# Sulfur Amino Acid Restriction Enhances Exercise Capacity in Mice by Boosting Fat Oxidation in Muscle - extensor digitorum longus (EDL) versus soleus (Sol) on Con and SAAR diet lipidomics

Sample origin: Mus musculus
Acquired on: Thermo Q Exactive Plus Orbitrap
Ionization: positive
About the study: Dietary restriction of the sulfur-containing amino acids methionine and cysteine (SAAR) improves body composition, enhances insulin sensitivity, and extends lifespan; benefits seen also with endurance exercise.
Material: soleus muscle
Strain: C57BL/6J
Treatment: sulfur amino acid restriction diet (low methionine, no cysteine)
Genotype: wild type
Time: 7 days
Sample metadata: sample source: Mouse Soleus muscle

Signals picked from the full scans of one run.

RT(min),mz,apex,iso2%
10.22,367.356,1.3e6,-
10.22,431.383,9.1e5,-
10.22,524.452,5.1e5,-
10.22,771.644,3.9e5,-
10.24,654.514,1.5e6,-
10.24,904.692,7.9e5,-
10.24,740.485,5.1e5,-
10.27,361.309,1.5e6,-
10.27,560.386,1.4e6,-
10.27,856.533,1.1e6,-
10.27,361.330,7.3e5,-
10.27,566.462,6.3e5,-
10.27,788.543,6.1e5,-
10.27,836.542,5.2e5,-
10.27,378.357,4.6e5,-
10.27,383.313,4.2e5,-
10.29,417.369,2.8e6,-
10.29,494.492,1.3e6,-
10.29,270.278,1.2e6,-
10.29,440.445,1.1e6,-
10.29,532.355,9.3e5,-
10.29,482.492,7.9e5,-
10.29,468.477,5.8e5,-
10.29,558.370,4.7e5,-
10.29,679.634,3.7e5,-
10.31,447.380,1.4e6,-
10.31,407.387,1.0e6,-
10.31,880.569,7.3e5,-
10.31,425.398,5.7e5,-
10.31,477.430,3.5e5,-
10.34,328.320,1.6e6,-
10.34,860.666,1.1e6,-
10.34,524.503,3.8e5,-
10.36,482.456,2.7e6,-
10.36,898.579,1.6e6,15
10.36,699.603,1.6e6,-
10.36,487.411,5.6e5,-
10.36,447.419,4.2e5,-
10.36,561.498,3.6e5,-
10.38,552.535,2.0e6,-
